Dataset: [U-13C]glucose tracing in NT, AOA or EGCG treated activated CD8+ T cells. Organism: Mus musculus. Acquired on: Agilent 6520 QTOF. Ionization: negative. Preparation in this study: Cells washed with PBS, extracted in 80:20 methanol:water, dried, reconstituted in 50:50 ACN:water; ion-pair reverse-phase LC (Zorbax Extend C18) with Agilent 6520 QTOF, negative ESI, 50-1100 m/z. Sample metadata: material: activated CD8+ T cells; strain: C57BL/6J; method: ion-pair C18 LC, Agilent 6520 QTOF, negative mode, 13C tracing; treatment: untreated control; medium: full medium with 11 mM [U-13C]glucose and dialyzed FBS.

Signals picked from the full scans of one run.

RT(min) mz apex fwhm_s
5.97 1021.791 1.2e3 3
5.97 788.351 1.2e3 8
5.97 1054.783 3.9e3 6
5.97 1190.759 2.3e3 6
5.97 604.872 1.7e3 4
5.97 536.885 1.6e3 4
5.97 1326.734 1.5e3 6
5.98 1122.771 2.8e3 6
5.98 885.815 1.6e3 5
5.98 822.340 1.5e3 6
5.98 754.856 1.6e3 8
5.98 1020.790 1.5e3 4
5.98 808.833 1.4e3 4
5.98 953.804 1.4e3 5
5.98 1259.746 1.3e3 5
5.98 1055.793 1.5e3 5
5.98 1191.759 1.4e3 5
5.98 822.347 1.3e3 13
5.99 958.321 1.4e3 14
5.99 1026.308 1.2e3 10
5.99 821.842 4.2e3 13
5.99 923.823 3.8e3 13
5.99 753.858 3.6e3 3
5.99 856.837 2.5e3 9
5.99 788.848 2.2e3 8
6.00 719.861 2.2e3 8
6.00 1094.788 1.6e3 6
6.00 958.818 1.7e3 14
6.00 1123.773 1.5e3 6
6.00 456.010 1.7e3 2
6.00 184.059 1.5e3 2
6.00 795.940 1.4e3 2
6.00 863.928 1.2e3 2
6.01 889.830 4.0e3 13
6.01 753.853 3.5e3 11
6.01 659.970 1.9e3 2
6.01 591.984 1.6e3 2
6.01 727.954 1.6e3 2
6.01 1162.782 1.4e3 13
6.01 523.992 1.3e3 2
6.01 957.817 3.5e3 13
6.01 1501.718 1.2e3 12
6.02 787.848 3.9e3 13
6.02 1127.787 2.5e3 13
6.02 856.337 1.8e3 9
6.02 1060.798 1.6e3 13
6.02 890.331 1.5e3 10
6.02 924.324 1.4e3 8
6.03 991.812 3.2e3 13
6.03 1229.769 2.1e3 13
6.03 1297.756 2.0e3 13
6.03 1399.738 1.7e3 12
6.03 992.314 1.3e3 13
6.03 855.836 4.3e3 12
6.03 1059.800 3.0e3 9
6.03 1093.792 2.5e3 14
6.03 1263.764 2.2e3 13
6.03 890.831 2.0e3 9
6.03 1331.749 1.6e3 13
6.03 1467.725 1.3e3 12
6.03 1433.733 1.3e3 12
6.03 1196.277 1.2e3 12
6.04 1025.805 3.0e3 13
6.04 1195.775 2.6e3 13
6.04 1161.780 2.1e3 13
6.04 1242.771 1.2e3 13
6.05 522.915 2.8e3 20
6.05 1365.745 1.5e3 13
6.05 658.891 2.7e3 13
6.06 745.948 1.8e3 2
6.06 813.934 1.7e3 2
6.06 180.065 1.7e3 2
6.06 474.001 1.6e3 2
6.06 406.013 1.1e3 2
6.06 248.054 3.1e3 2
6.06 677.963 2.3e3 2
6.06 609.974 2.0e3 2
6.06 541.987 1.8e3 2
6.06 316.043 1.7e3 2
6.06 384.029 1.7e3 2
6.06 473.997 1.6e3 2
6.06 881.928 1.3e3 2
6.06 1269.099 1.2e3 5
6.07 1472.743 3.2e3 5
6.07 318.952 2.4e3 14
6.08 1223.787 1.2e3 10
6.09 997.329 3.3e3 10
6.09 1065.316 3.1e3 10
6.09 1303.773 1.5e3 8
6.09 1359.426 1.4e3 9
6.09 1314.432 1.3e3 7
6.09 1541.726 1.2e3 7
6.09 827.359 4.4e3 11
6.09 793.363 3.7e3 11
6.09 1337.263 2.4e3 9
6.09 1405.252 1.8e3 10
6.09 1439.248 1.7e3 10
6.10 929.340 4.2e3 10
6.10 963.335 3.5e3 10
6.10 1031.323 3.4e3 11
6.10 1099.311 3.3e3 10
6.10 1133.304 3.0e3 10
6.10 1201.793 2.6e3 10
6.10 386.940 2.1e3 11
6.10 1167.800 1.7e3 8
6.10 1473.741 1.3e3 7
6.10 1066.828 1.2e3 1
6.10 895.346 4.4e3 10
6.10 1269.110 1.4e3 5
6.10 1246.452 1.4e3 8
6.11 1235.286 2.8e3 10
6.11 1167.298 2.5e3 10
6.11 1473.241 1.7e3 6
6.11 1235.786 1.5e3 7
6.11 1473.750 1.4e3 5
6.11 1178.461 1.3e3 9
6.11 759.370 3.1e3 10
6.11 726.879 2.7e3 12
6.11 1303.274 2.3e3 10
6.11 1371.762 1.5e3 7
6.11 1507.239 1.2e3 10
6.11 1269.277 2.6e3 10
6.11 1540.725 2.6e3 10
6.11 1314.103 1.9e3 8
6.11 1541.226 1.5e3 9
6.11 1133.123 1.3e3 9
6.11 1110.138 1.3e3 9
6.11 1359.760 1.2e3 6
6.12 1404.751 4.8e3 10
6.12 1472.736 3.6e3 5
6.12 1438.745 3.0e3 10
6.12 1246.111 1.8e3 7
6.12 1427.415 1.4e3 8
6.12 1370.758 3.8e3 9
6.12 1371.260 1.9e3 10
6.12 1201.117 1.8e3 10
6.12 1291.439 1.6e3 10
6.12 690.882 1.5e3 12
6.12 1337.094 1.4e3 7
6.12 1382.088 1.3e3 9
6.13 861.352 4.4e3 11
6.13 1201.288 2.6e3 10
6.13 794.865 2.3e3 11
6.13 930.845 1.8e3 10
6.13 1223.452 1.8e3 9
6.13 759.871 1.6e3 9
6.13 1382.420 1.3e3 9
6.13 1155.801 1.2e3 10
6.13 1302.769 4.1e3 10
6.13 1506.732 2.0e3 9
6.13 1155.462 1.5e3 10
6.13 1574.718 1.5e3 10
6.13 1269.104 1.3e3 3
6.13 1291.773 1.2e3 10
6.14 1337.422 1.2e3 4
6.14 725.376 1.6e3 12
6.14 1178.122 1.3e3 2
6.15 827.861 2.0e3 11
6.15 1331.738 1.3e3 2
6.15 690.875 1.3e3 3
6.18 890.349 1.3e3 1
6.18 240.929 1.2e3 6
6.18 963.358 3.1e3 3
6.19 647.919 1.4e3 1
6.19 958.348 1.2e3 3
6.20 1065.869 4.2e3 3
6.20 716.853 1.2e3 2
6.20 1033.988 4.6e3 5
6.20 794.965 1.9e3 1
6.20 1031.871 1.7e3 2
6.20 715.908 1.4e3 2
6.20 863.935 1.3e3 2
6.20 930.942 2.3e3 1
6.20 114.055 2.2e3 3
6.20 119.036 1.7e3 4
6.20 851.879 1.4e3 3
6.20 919.870 1.4e3 2
6.20 308.918 1.3e3 4
6.20 987.860 1.2e3 2
6.20 579.937 1.2e3 3
6.20 659.959 1.2e3 3
6.21 250.030 3.6e3 2
6.21 862.955 2.3e3 1
6.21 1066.910 1.7e3 2
6.21 783.894 1.6e3 2
6.21 1134.905 1.4e3 1
6.21 955.973 1.9e3 4
6.21 998.934 1.9e3 1
6.22 522.980 1.3e3 2
6.22 856.363 1.2e3 4
6.22 997.880 4.8e3 3
6.22 1133.860 3.5e3 2
6.22 1269.828 2.2e3 3
6.23 895.369 3.5e3 4
6.23 997.350 3.3e3 4
6.23 1031.342 3.0e3 4
6.23 957.816 1.3e3 3
6.24 1065.336 3.1e3 4
6.24 787.848 1.5e3 3
6.24 991.813 1.3e3 3
6.24 861.353 4.0e3 2
6.24 963.335 3.6e3 2
6.24 1370.754 2.7e3 3
6.24 1371.267 1.9e3 3
6.24 1269.110 1.4e3 2
6.24 1166.793 4.8e3 3
6.24 1234.781 3.9e3 3
6.24 827.360 3.7e3 2
6.24 1302.768 3.3e3 3
6.24 1133.307 2.9e3 1
6.24 759.370 2.4e3 4
6.24 895.849 2.0e3 2
6.24 1337.275 2.0e3 3
6.24 1540.719 1.7e3 3
6.24 1473.232 1.6e3 2
6.24 1201.116 1.4e3 3
6.24 1246.445 1.3e3 3
6.24 1223.443 1.2e3 2
6.24 1541.225 1.2e3 3
6.25 1404.747 3.6e3 3
6.25 929.340 3.6e3 2
6.25 1099.309 2.8e3 2
6.25 1472.740 2.8e3 2
6.25 1167.297 2.5e3 2
6.25 1438.745 2.3e3 3
6.25 1405.253 1.7e3 3
6.25 1439.246 1.7e3 2
6.25 690.880 1.5e3 3
6.25 1506.722 1.4e3 2
6.25 1246.111 1.3e3 3
6.25 1223.452 1.3e3 2
6.25 1178.123 1.2e3 3
6.25 1291.778 1.1e3 2
6.25 793.364 4.0e3 2
6.25 1065.314 3.1e3 2
6.25 726.880 2.2e3 3
6.25 1506.735 1.5e3 2
6.26 895.346 4.0e3 2
6.26 794.868 2.2e3 3
6.26 1104.311 3.2e3 3
6.26 454.927 2.7e3 5
6.26 1070.825 2.1e3 2
6.26 1444.250 1.7e3 3
6.26 1206.798 1.6e3 2
6.26 1512.241 1.5e3 2
6.26 1512.741 1.1e3 2
6.26 1172.305 3.3e3 2
6.26 1274.287 2.6e3 2
6.26 934.850 2.4e3 2
6.26 1342.273 2.3e3 2
6.26 1376.269 2.3e3 2
6.26 1240.799 1.8e3 2
6.26 1308.788 1.5e3 2
6.26 832.865 1.5e3 3
6.26 1376.773 1.2e3 3
6.27 1002.335 4.6e3 2
6.27 1036.333 4.4e3 3
6.27 1070.322 4.2e3 2
6.27 1104.320 3.6e3 2
6.27 1206.299 3.5e3 2
6.27 1138.311 3.3e3 2
6.27 1240.292 3.0e3 2
6.27 1483.763 2.3e3 2
6.27 1308.281 2.3e3 2
6.27 900.854 2.1e3 3
6.27 1002.841 1.9e3 2
6.27 1104.821 1.8e3 2
6.27 1410.268 1.8e3 3
6.27 1036.838 1.7e3 3
6.27 1138.812 1.7e3 2
6.27 1449.771 1.5e3 2
6.27 1478.250 1.4e3 2
6.27 1342.778 1.3e3 2
6.27 1585.740 1.2e3 2
6.27 1279.796 4.2e3 2
6.27 832.367 4.1e3 2
6.27 1347.784 3.4e3 2
6.27 798.373 2.9e3 3
6.27 1415.770 2.8e3 2
6.27 1109.831 2.5e3 2
6.27 968.842 2.3e3 3
6.27 1245.806 1.9e3 2
6.27 866.862 1.8e3 2
6.27 1313.793 1.8e3 2
6.27 1551.752 1.7e3 2
6.27 1172.804 1.5e3 2
6.27 1274.787 1.4e3 2
6.28 973.855 2.7e3 2
6.28 1177.817 2.5e3 2
6.28 905.869 2.5e3 3
6.28 1381.781 1.6e3 2
6.28 1110.329 1.5e3 2
6.28 974.351 1.3e3 3
6.28 1517.756 1.2e3 2
6.28 1212.306 1.2e3 2
6.28 1285.308 1.2e3 1
6.28 1076.341 1.2e3 2
6.28 1222.824 2.7e3 3
6.28 736.892 2.7e3 3
6.28 1041.843 2.5e3 3
6.28 1290.810 2.4e3 2
6.28 1013.359 1.5e3 2
6.28 1251.315 1.4e3 2
6.28 1183.324 1.4e3 2
6.28 1149.334 1.3e3 2
6.28 1042.340 1.3e3 2
6.28 940.363 1.2e3 3
6.28 1494.781 1.2e3 2
6.29 1086.855 4.0e3 2
6.29 1222.837 2.8e3 2
6.29 1290.823 2.3e3 2
6.29 1081.346 1.8e3 1
6.29 1358.806 1.7e3 2
6.29 979.371 1.6e3 2
6.29 1426.796 1.5e3 3
6.29 1115.339 1.5e3 1
6.29 1008.349 1.4e3 3
6.29 1120.852 1.3e3 1
6.29 1047.357 1.2e3 2
6.29 1154.842 4.0e3 2
6.29 1097.874 2.1e3 2
6.29 1165.868 1.8e3 2
6.29 1301.834 1.4e3 2
6.29 178.972 1.2e3 2
6.29 1369.830 1.2e3 1
6.29 979.359 1.1e3 2
6.29 893.914 3.2e3 2
6.29 757.937 3.2e3 1
6.29 825.926 3.2e3 1
6.29 1029.887 2.8e3 1
6.29 961.901 2.6e3 1
6.29 110.985 2.3e3 2
6.29 1045.005 2.3e3 3
6.29 485.987 1.9e3 1
6.29 1165.856 1.5e3 2
6.29 260.984 1.4e3 2
6.29 1040.910 1.1e3 1
6.30 233.097 4.2e3 2
6.30 689.951 2.6e3 1
6.30 553.976 2.6e3 1
6.30 1045.013 2.6e3 3
6.30 621.964 2.4e3 1
6.30 186.088 2.1e3 2
6.30 295.063 1.6e3 1
6.30 227.077 1.5e3 1
6.30 418.001 1.4e3 1
6.30 181.970 2.7e3 2
6.31 317.104 1.2e3 1
6.31 238.931 2.6e3 3
6.31 510.883 2.3e3 2
6.31 578.869 2.3e3 2
6.31 646.854 2.1e3 2
6.31 996.823 2.0e3 1
6.31 899.814 1.8e3 1
6.31 1035.791 1.4e3 1
6.31 782.828 1.3e3 2
6.31 1103.778 1.3e3 1
6.31 469.911 1.2e3 2
6.31 627.865 1.2e3 2
6.32 102.957 4.1e3 3
6.32 401.922 1.5e3 1
6.32 967.803 1.4e3 2
6.32 537.896 1.4e3 2
6.32 695.851 1.4e3 1
6.32 763.837 1.3e3 1
6.32 1160.744 1.2e3 1
6.32 956.782 4.8e3 1
6.32 888.795 4.7e3 2
6.32 1024.769 3.4e3 1
6.32 1092.759 2.0e3 2
6.32 104.953 1.3e3 5
6.32 718.827 1.1e3 1
6.33 894.762 2.2e3 2
6.33 582.852 1.4e3 2
6.33 786.815 1.3e3 1
6.33 650.841 1.3e3 2
6.33 758.787 3.8e3 4
6.33 585.835 1.4e3 3
6.33 619.832 1.2e3 3
6.33 653.825 1.2e3 2
6.33 690.799 4.1e3 4
6.33 668.817 3.8e3 4
6.33 826.775 3.1e3 2
6.33 480.870 2.3e3 4
6.33 622.809 1.8e3 4
6.34 136.982 2.5e3 5
6.34 433.942 1.2e3 2
6.34 159.037 1.9e3 2
6.34 90.019 1.5e3 3
6.34 154.972 1.4e3 7
6.34 166.061 1.2e3 3
6.35 224.015 4.0e3 2
6.35 187.085 3.6e3 2
6.35 154.062 2.9e3 3
6.35 227.023 1.8e3 2
6.35 156.027 4.5e3 2
6.35 277.133 3.9e3 2
6.35 230.077 3.1e3 4
6.35 298.067 2.8e3 2
6.35 110.045 2.0e3 3
